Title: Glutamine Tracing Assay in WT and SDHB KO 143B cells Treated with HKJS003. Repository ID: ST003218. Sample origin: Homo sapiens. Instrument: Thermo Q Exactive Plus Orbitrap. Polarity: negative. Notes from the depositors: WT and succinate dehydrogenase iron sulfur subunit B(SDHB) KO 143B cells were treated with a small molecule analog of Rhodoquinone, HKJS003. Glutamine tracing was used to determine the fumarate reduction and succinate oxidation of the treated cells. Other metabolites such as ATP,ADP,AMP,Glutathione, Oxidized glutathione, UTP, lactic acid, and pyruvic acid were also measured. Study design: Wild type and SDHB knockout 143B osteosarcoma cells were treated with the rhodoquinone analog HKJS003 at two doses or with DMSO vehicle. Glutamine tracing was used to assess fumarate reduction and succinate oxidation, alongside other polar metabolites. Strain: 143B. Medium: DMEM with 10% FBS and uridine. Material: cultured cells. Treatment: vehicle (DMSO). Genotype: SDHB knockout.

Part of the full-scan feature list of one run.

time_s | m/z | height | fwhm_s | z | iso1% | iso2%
857 | 121.003 | 6.5e4 | 6 | - | - | -
857 | 217.084 | 6.4e4 | 35 | - | - | -
857 | 156.041 | 6.2e4 | 9 | - | - | -
857 | 163.050 | 5.9e4 | 19 | - | - | -
857 | 197.082 | 5.9e4 | 41 | - | - | -
857 | 108.032 | 5.6e4 | 12 | - | - | -
857 | 158.054 | 5.5e4 | 19 | - | - | -
857 | 160.070 | 5.4e4 | 17 | - | - | -
857 | 214.109 | 5.3e4 | 10 | - | - | -
857 | 176.065 | 5.2e4 | 7 | - | - | -
857 | 207.052 | 5.1e4 | 9 | - | - | -
857 | 119.043 | 5.1e4 | 16 | - | - | -
859 | 144.019 | 7.1e4 | 22 | - | - | -
859 | 92.032 | 6.6e4 | 30 | - | - | -
859 | 194.939 | 5.7e4 | 44 | - | - | -
860 | 176.941 | 6.8e4 | 90 | - | - | -
862 | 107.037 | 8.7e4 | 7 | - | - | -
863 | 117.020 | 1.5e5 | 7 | - | - | -
863 | 118.050 | 5.0e4 | 22 | - | - | -
866 | 136.891 | 6.4e4 | 20 | - | - | -
866 | 199.097 | 5.2e4 | 16 | - | - | -
869 | 158.054 | 6.8e4 | 12 | - | - | -
869 | 167.045 | 6.0e4 | 28 | - | - | -
869 | 124.014 | 5.9e4 | 16 | - | - | -
870 | 115.014 | 1.5e5 | 36 | - | - | -
870 | 96.044 | 7.0e4 | 26 | - | - | -
870 | 140.034 | 5.5e4 | 58 | - | - | -
870 | 143.045 | 5.1e4 | 22 | - | - | -
873 | 196.910 | 5.9e4 | 17 | - | - | -
875 | 132.039 | 8.3e4 | 23 | - | - | -
875 | 115.029 | 8.2e4 | 22 | - | - | -
875 | 182.047 | 7.7e4 | 17 | - | - | -
875 | 174.041 | 7.4e4 | 29 | - | - | -
875 | 112.003 | 7.0e4 | 42 | - | - | -
875 | 215.057 | 6.8e4 | 15 | - | - | -
875 | 218.104 | 6.8e4 | 28 | - | - | -
875 | 231.100 | 5.9e4 | 4 | - | - | -
875 | 197.083 | 5.8e4 | 17 | - | - | -
875 | 139.014 | 5.6e4 | 19 | - | - | -
876 | 189.041 | 7.6e4 | 23 | - | - | -
876 | 221.068 | 5.4e4 | 20 | - | - | -
878 | 151.039 | 6.7e4 | 68 | - | - | -
879 | 74.992 | 1.6e5 | 74 | - | - | -
879 | 135.038 | 6.6e4 | 26 | - | - | -
879 | 199.097 | 5.2e4 | 22 | - | - | -
879 | 169.123 | 5.1e4 | 55 | - | - | -
880 | 76.003 | 1.7e5 | 23 | - | - | -
880 | 164.065 | 7.0e4 | 29 | - | - | -
880 | 187.073 | 6.5e4 | 12 | - | - | -
880 | 167.045 | 6.4e4 | 19 | - | - | -
880 | 137.071 | 6.1e4 | 19 | - | - | -
880 | 194.057 | 5.9e4 | 23 | - | - | -
880 | 122.071 | 5.6e4 | 13 | - | - | -
880 | 137.054 | 5.4e4 | 13 | - | - | -
880 | 172.070 | 5.2e4 | 25 | - | - | -
882 | 186.067 | 5.8e4 | 20 | - | - | -
882 | 109.003 | 5.4e4 | 19 | - | - | -
882 | 215.068 | 5.2e4 | 10 | - | - | -
883 | 117.020 | 1.9e5 | 20 | - | - | -
883 | 182.056 | 9.0e4 | 41 | - | - | -
883 | 119.035 | 7.1e4 | 10 | - | - | -
883 | 178.073 | 6.8e4 | 6 | - | - | -
883 | 111.008 | 6.1e4 | 107 | - | - | -
883 | 156.041 | 5.3e4 | 38 | - | - | -
885 | 107.037 | 1.1e5 | 6 | - | - | -
885 | 146.046 | 7.2e4 | 36 | - | - | -
885 | 206.068 | 5.6e4 | 19 | - | - | -
886 | 127.039 | 5.8e4 | 36 | - | - | -
889 | 196.910 | 6.9e4 | 42 | - | - | -
894 | 140.965 | 6.3e4 | 94 | - | - | -
895 | 117.020 | 1.8e5 | 10 | - | - | -
895 | 115.029 | 8.6e4 | 25 | - | - | -
895 | 160.070 | 6.7e4 | 15 | - | - | -
895 | 187.073 | 6.7e4 | 7 | - | - | -
895 | 131.090 | 5.5e4 | 12 | - | - | -
896 | 116.079 | 5.2e4 | 58 | - | - | -
898 | 122.987 | 5.1e4 | 17 | - | - | -
899 | 118.004 | 7.1e4 | 7 | - | - | -
899 | 182.047 | 7.0e4 | 9 | - | - | -
899 | 197.083 | 5.2e4 | 9 | - | - | -
901 | 180.989 | 5.1e4 | 33 | - | - | -
904 | 219.007 | 5.0e4 | 32 | - | - | -
905 | 117.020 | 1.5e5 | 7 | - | - | -
905 | 107.037 | 1.0e5 | 19 | - | - | -
905 | 168.041 | 8.5e4 | 12 | - | - | -
905 | 79.029 | 7.4e4 | 25 | - | - | -
905 | 94.040 | 6.8e4 | 9 | - | - | -
905 | 215.068 | 6.1e4 | 17 | - | - | -
907 | 96.044 | 6.5e4 | 29 | - | - | -
907 | 99.008 | 6.4e4 | 30 | - | - | -
907 | 178.073 | 6.2e4 | 25 | - | - | -
907 | 149.060 | 5.5e4 | 49 | - | - | -
908 | 133.991 | 5.7e4 | 25 | - | - | -
911 | 117.020 | 1.6e5 | 6 | - | - | -
911 | 189.041 | 8.8e4 | 20 | - | - | -
911 | 118.004 | 8.1e4 | 10 | - | - | -
911 | 169.123 | 6.3e4 | 30 | - | - | -
911 | 164.057 | 5.9e4 | 6 | - | - | -
911 | 180.041 | 5.7e4 | 6 | - | - | -
911 | 176.065 | 5.6e4 | 6 | - | - | -
